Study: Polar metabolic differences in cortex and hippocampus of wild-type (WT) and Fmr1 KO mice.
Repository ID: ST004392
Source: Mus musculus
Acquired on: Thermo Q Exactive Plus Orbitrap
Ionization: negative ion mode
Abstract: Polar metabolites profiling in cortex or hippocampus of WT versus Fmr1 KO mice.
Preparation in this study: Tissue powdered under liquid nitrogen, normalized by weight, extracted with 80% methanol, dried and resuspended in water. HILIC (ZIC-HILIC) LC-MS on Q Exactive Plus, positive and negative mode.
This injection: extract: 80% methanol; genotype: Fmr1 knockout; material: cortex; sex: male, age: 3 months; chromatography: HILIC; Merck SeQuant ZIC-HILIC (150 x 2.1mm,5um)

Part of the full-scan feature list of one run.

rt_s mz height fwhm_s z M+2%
321 275.040 3.9e4 11 - -
321 290.983 3.8e4 20 - -
321 182.988 3.4e4 6 - -
322 71.012 2.7e5 7 - -
322 187.032 2.3e5 9 - -
322 342.567 1.1e5 59 2 -
322 114.023 8.6e4 20 - -
322 192.001 8.2e4 21 - -
322 126.030 4.1e4 27 - -
322 272.980 2.9e4 19 - -
323 269.979 2.5e5 20 - -
324 82.028 1.8e5 7 - -
324 129.018 1.6e5 13 - -
324 287.990 1.5e5 19 - -
324 223.039 1.5e5 17 - -
324 136.050 9.6e4 6 - -
324 289.986 6.5e4 15 1 -
324 211.008 6.1e4 23 - -
324 687.145 5.8e4 20 1 -
324 925.718 5.0e4 7 - -
324 146.045 4.5e4 7 - -
324 223.009 3.6e4 6 - -
324 236.998 3.1e4 4 - -
325 192.997 2.9e5 26 - -
325 171.067 1.6e5 19 - -
325 157.051 1.5e5 6 - -
325 118.040 1.3e5 9 - -
325 425.094 1.3e5 10 1 -
325 133.051 1.1e5 7 - -
325 213.089 5.9e4 17 - -
325 93.008 4.6e4 6 - -
325 198.954 4.1e4 13 - -
325 447.076 3.9e4 9 - -
325 243.100 3.7e4 6 - -
325 286.056 3.7e4 10 - -
325 255.100 3.7e4 6 - -
325 237.090 3.0e4 10 - -
326 686.142 1.9e5 53 - -
327 193.071 1.6e5 16 - -
327 154.946 1.0e5 24 - -
327 387.077 6.2e4 7 - -
327 267.110 4.2e4 17 - -
327 113.034 3.8e4 20 - -
327 271.975 1.1e5 20 - -
328 291.089 6.7e4 10 - -
328 348.953 4.9e4 23 1 -
328 226.968 4.5e4 20 - -
328 133.040 4.0e4 6 - -
328 366.963 3.8e4 17 - -
328 252.965 3.3e4 14 - -
330 329.048 5.2e4 15 - -
330 133.030 4.2e4 21 - -
331 372.105 1.1e5 12 - -
331 461.079 5.6e4 13 1 -
331 150.016 5.0e4 19 - -
331 126.030 3.8e4 13 - -
331 242.104 3.7e4 56 - -
331 135.044 3.2e4 7 - -
331 166.050 2.9e4 9 - -
332 129.018 2.4e5 9 - -
332 86.023 4.2e4 17 - -
332 84.044 3.3e4 6 - -
334 131.035 2.1e5 10 - -
334 148.051 1.6e5 11 - -
334 172.061 9.7e4 26 - -
334 89.032 8.7e4 4 - -
334 364.095 8.5e4 15 - -
334 233.084 8.3e4 14 - -
334 247.063 8.2e4 10 - -
334 189.077 7.5e4 19 - -
334 144.056 7.0e4 10 - -
334 149.046 6.5e4 10 - -
334 93.008 5.5e4 9 - -
334 146.071 5.3e4 10 - -
334 177.077 4.9e4 10 - -
334 492.172 4.6e4 11 1 -
334 166.061 4.5e4 6 - -
334 96.055 3.6e4 10 - -
334 183.067 3.3e4 9 - -
334 201.077 3.1e4 13 - -
334 505.206 2.9e4 19 - -
334 154.061 2.9e4 9 - -
335 82.040 8.4e4 19 - -
335 261.079 6.7e4 14 - -
335 760.253 4.9e4 17 - -
335 307.105 4.8e4 17 - -
335 217.052 3.9e4 7 - -
335 155.107 3.3e4 11 - -
335 110.023 3.1e4 13 - -
337 235.039 2.1e5 18 1 -
337 196.072 1.1e5 27 - -
337 114.018 4.6e4 9 - -
337 201.113 3.1e4 14 - -
337 126.091 2.9e4 14 - -
337 266.090 3.9e4 21 - -
338 120.055 1.5e5 29 - -
338 105.045 1.2e5 19 - -
338 136.050 1.0e5 19 - -
338 186.078 1.0e5 10 - -
338 122.035 8.1e4 13 - -
338 175.062 7.9e4 10 - -
338 147.067 7.5e4 10 - -
338 738.271 7.0e4 14 - -
338 198.078 6.5e4 10 - -
338 231.098 6.2e4 19 - -
338 107.024 6.1e4 10 - -
338 281.089 5.7e4 14 - -
338 470.189 5.7e4 15 - -
338 133.040 4.9e4 7 - -
338 160.051 4.7e4 9 - -
338 184.062 4.1e4 11 - -
338 146.035 4.1e4 9 - -
338 210.078 4.0e4 10 - -
338 119.060 3.2e4 7 - -
338 108.038 3.0e4 7 - -
338 243.100 2.9e4 7 - -
338 100.984 2.8e4 10 - -
340 129.018 2.6e5 7 - -
340 201.051 3.7e4 16 - -
341 208.072 5.7e4 26 - -
341 213.185 5.7e4 178 - -
341 135.944 4.7e4 71 - -
341 323.118 3.3e4 23 - -
341 268.061 3.1e4 4 - -
342 825.219 9.5e4 24 - -
342 128.029 5.6e4 4 - -
342 182.048 4.3e4 6 - -
342 351.056 3.6e4 26 - -
342 639.129 2.9e4 29 - -
342 498.341 2.8e4 11 - -
344 267.085 1.7e5 22 - -
344 267.093 1.0e5 17 - -
344 302.000 9.8e4 30 - -
344 418.129 6.4e4 26 - -
344 135.025 6.1e4 6 - -
344 225.088 5.1e4 3 - -
344 164.115 5.1e4 59 - -
344 267.213 4.9e4 13 - -
344 213.142 3.2e4 19 - -
345 129.018 2.9e5 7 - -
345 143.107 2.2e5 16 - -
345 478.162 1.4e5 30 - -
345 542.144 1.2e5 22 - -
345 213.078 6.3e4 160 - -
345 89.014 6.1e4 9 - -
345 237.091 5.9e4 17 - -
345 308.081 5.2e4 23 - -
345 88.996 4.8e4 26 - -
345 93.016 4.7e4 117 - -
345 287.125 4.2e4 24 - -
345 863.174 2.8e4 6 - -
346 322.114 1.6e5 26 - -
347 131.035 1.8e5 4 - -
347 134.035 1.6e5 7 - -
347 163.061 1.3e5 9 - -
347 123.055 1.2e5 27 - -
347 573.111 1.2e5 22 - -
347 357.089 1.0e5 36 1 -
347 130.039 9.5e4 7 - -
347 537.160 9.0e4 18 - -
347 81.044 8.8e4 9 - -
347 110.035 7.2e4 9 - -
347 124.050 7.1e4 9 - -
347 128.039 6.4e4 26 - -
347 331.073 5.9e4 16 - -
347 130.050 4.4e4 40 - -
347 590.196 4.2e4 19 1 -
347 111.055 2.9e4 11 - -
348 267.054 8.7e4 22 - -
348 293.070 5.6e4 25 - -
348 267.118 5.0e4 11 - -
348 176.056 4.2e4 26 - -
348 244.094 4.2e4 25 - -
348 171.013 3.8e4 20 - -
348 267.032 3.6e4 6 - -
348 220.178 3.2e4 30 - -
348 199.133 3.1e4 55 - -
348 267.059 2.3e5 22 1 -
348 305.029 6.9e4 32 - -
348 267.050 5.5e4 20 - -
350 267.062 1.8e5 22 - -
350 136.027 1.5e5 24 - -
350 847.201 1.1e5 27 - -
350 803.236 8.9e4 20 1 -
350 135.025 6.8e4 4 - -
350 186.114 3.4e4 115 - -
350 266.935 4.1e4 13 - -
350 371.047 3.0e4 24 - -
351 365.050 4.8e4 22 - -
351 826.220 3.6e4 22 - -
351 425.112 4.6e4 22 - -
351 559.142 3.6e4 24 - -
351 574.114 3.0e4 27 - -
353 267.097 6.1e4 20 - -
353 294.993 5.1e4 36 - -
353 267.216 4.5e4 11 - -
353 139.050 4.5e4 30 - -
353 267.046 3.8e4 17 - -
353 129.031 3.0e4 24 - -
353 94.029 2.9e4 37 - -
353 122.032 2.9e4 6 - -
353 352.051 4.6e4 22 - -
354 418.098 1.0e5 30 1 -
354 128.029 6.3e4 10 - -
354 307.053 3.8e4 15 - -
354 146.071 3.8e4 13 - -
354 187.062 3.7e4 10 - -
354 144.056 3.7e4 6 - -
354 124.039 3.5e4 56 - -
354 479.165 3.5e4 33 - -
354 406.902 2.9e4 36 - -
355 247.046 5.0e4 16 - -
355 103.998 4.2e4 151 - -
355 848.202 3.6e4 26 - -
355 138.066 3.1e4 13 - -
356 230.103 9.7e4 33 - -
357 142.997 2.9e5 9 - -
357 83.024 1.5e5 14 - -
357 208.028 1.2e5 19 - -
357 137.071 3.9e4 23 - -
357 113.034 3.4e4 61 - -
357 448.029 2.9e4 16 - -
357 445.115 1.5e5 16 1 -
357 449.025 1.1e5 14 1 -
358 253.050 2.1e5 18 - -
358 320.062 1.6e5 16 1 -
358 302.052 1.5e5 10 - -
358 455.153 9.9e4 20 - -
358 579.119 5.1e4 13 - -
358 100.039 4.7e4 64 - -
358 414.127 4.1e4 14 - -
358 264.088 3.2e4 25 - -
358 412.111 2.9e4 12 - -
359 493.146 7.2e4 11 - -
359 477.135 4.8e4 13 1 -
360 453.103 1.1e5 10 - -
360 145.061 1.0e5 23 - -
360 127.050 9.3e4 22 - -
360 131.035 8.4e4 9 - -
360 116.049 8.4e4 19 - -
360 125.071 6.5e4 26 - -
360 329.048 5.4e4 14 - -
360 96.008 2.9e4 30 - -
360 223.008 2.7e5 5 - -
360 270.975 7.3e4 4 - -
361 204.085 2.6e5 19 - -
361 78.958 1.0e5 9 - -
361 118.040 8.7e4 7 - -
361 169.061 8.3e4 24 - -
361 130.040 8.1e4 9 - -
361 249.055 6.2e4 20 - -
361 186.078 5.6e4 13 - -
361 147.067 5.1e4 14 - -
361 159.077 4.8e4 20 - -
361 236.005 4.4e4 17 - -
361 175.062 4.4e4 13 - -
361 527.002 3.7e4 16 - -
361 181.061 3.5e4 19 - -
361 142.065 3.4e4 14 - -
361 182.988 3.1e4 23 - -
361 131.070 3.0e4 51 - -
361 172.062 2.8e4 12 - -
361 268.060 5.6e4 29 - -
361 228.088 4.8e4 29 - -
361 475.085 3.9e4 10 1 -
363 143.107 2.4e5 27 - -
363 126.986 1.3e5 4 - -
363 369.061 1.2e5 17 - -
363 98.023 1.1e5 22 - -
363 225.064 9.2e4 15 - -
363 179.029 7.2e4 25 - -
363 467.098 6.5e4 12 1 -
363 379.100 3.8e4 13 - -
364 144.029 2.3e5 19 - -
364 203.067 1.1e5 27 - -
364 136.039 9.4e4 17 - -
364 350.999 8.0e4 13 - -
364 209.054 3.5e4 12 - -
365 126.986 3.0e5 4 - -
365 175.024 9.5e4 19 - -
365 178.036 8.5e4 25 - -
365 192.033 6.2e4 23 - -
365 104.034 3.9e4 25 - -
365 243.146 3.3e4 19 - -
365 361.089 3.2e4 9 - -
366 338.073 1.2e5 15 - -
366 351.050 1.1e5 16 - -
366 336.057 3.6e4 14 1 -
367 155.082 1.9e5 22 - -
367 126.018 1.8e5 19 - -
367 99.055 4.3e4 20 - -
367 393.072 3.8e4 16 - -
368 74.023 1.9e5 32 - -
368 116.034 1.5e5 26 - -
368 199.015 1.2e5 23 - -
368 136.051 4.0e4 9 - -
368 192.022 2.9e4 26 - -
370 131.035 8.5e4 14 - -
370 148.062 7.1e4 22 - -
370 118.040 7.0e4 9 - -
370 105.045 5.0e4 9 - -
370 133.051 4.3e4 7 - -
370 213.143 3.3e4 59 - -
370 415.054 2.8e4 17 - -
371 126.994 1.3e5 9 - -
371 78.958 1.2e5 10 - -
371 84.044 4.2e4 27 - -
371 358.987 4.1e4 29 - -
372 325.071 3.2e4 13 - -
373 124.985 9.4e4 6 - -
373 190.043 9.1e4 25 - -
373 96.976 7.7e4 52 - -
373 186.078 4.1e4 9 - -
373 125.004 4.1e4 7 - -
373 122.035 3.8e4 9 - -
373 162.066 3.3e4 7 - -
373 377.049 2.4e5 29 - -
373 294.027 3.5e4 12 - -
374 125.035 4.6e4 25 - -
376 154.946 1.6e5 20 - -
376 325.015 5.5e4 17 1 -
376 186.965 3.0e4 17 - -
377 121.028 3.1e5 10 - -
377 264.060 9.0e4 19 - -
377 89.020 8.9e4 13 - -
377 126.904 8.0e4 23 - -
377 220.997 3.5e4 17 - -
377 378.053 3.2e4 29 - -
377 454.911 3.1e4 19 - -
377 317.018 3.1e5 20 - -
379 121.040 2.3e5 7 - -
379 145.051 1.1e5 10 - -
379 333.003 9.6e4 13 - -
379 110.035 8.5e4 23 - -
379 187.025 5.8e4 26 - -
379 336.080 5.7e4 16 - -
379 121.051 5.4e4 6 - -
379 152.995 4.9e4 19 - -
379 306.943 4.1e4 11 - -
379 187.061 3.5e4 7 - -
379 377.934 3.1e4 15 - -
379 288.946 3.0e4 13 - -
379 304.053 2.9e4 19 - -
380 116.070 3.0e5 7 - -
380 125.990 1.8e5 20 - -
380 87.007 1.2e5 19 - -
380 348.097 7.9e4 17 1 -
380 110.984 7.4e4 28 - -
380 152.046 3.3e4 14 - -
380 174.016 3.2e4 25 - -
380 81.952 3.0e4 19 - -
380 274.968 2.8e4 13 - -
381 272.972 3.0e5 13 - -
381 186.025 1.9e5 29 - -
381 315.003 1.3e5 12 1 10
381 346.081 7.0e4 20 - -
381 144.957 5.3e4 19 - -
381 123.901 4.4e4 79 - -
381 202.968 3.5e4 16 - -
383 376.934 1.3e5 22 - -
383 350.109 1.1e5 32 - -
383 158.045 9.4e4 26 - -
383 147.029 9.1e4 27 - -
383 146.972 8.2e4 17 - -
383 298.957 7.3e4 17 - -
383 124.997 6.6e4 7 - -
383 124.980 4.1e4 10 - -
383 113.023 4.0e4 23 - -
383 318.022 3.8e4 12 - -
383 476.108 3.7e4 13 - -
383 124.999 3.4e4 13 - -
383 162.066 3.4e4 12 - -
384 207.003 7.8e4 28 - -
384 136.051 3.5e4 7 - -
384 436.965 3.5e4 30 - -
386 189.087 5.5e4 36 - -
387 146.081 1.7e5 26 - -
387 155.107 3.0e4 17 - -
389 222.098 2.7e5 26 - -
389 223.028 5.6e4 13 - -
389 359.077 4.3e4 16 - -
389 74.992 3.6e4 56 - -
390 155.045 2.4e5 32 - -
390 277.025 1.2e5 12 1 -
390 153.029 1.2e5 10 - -
390 233.078 5.9e4 17 - -
390 195.044 4.8e4 22 - -
390 251.067 4.2e4 23 - -
390 265.044 3.0e4 14 - -
392 121.028 2.8e5 25 - -
392 204.913 4.6e4 29 - -
392 162.959 4.0e4 26 - -
393 391.572 7.7e4 29 - -
393 250.072 5.2e4 19 1 -
393 188.939 4.5e4 26 - -
394 83.024 2.1e5 6 - -
394 784.151 2.1e5 30 1 -
394 114.055 1.9e5 10 - -
394 121.040 1.8e5 22 - -
394 145.051 1.5e5 7 - -
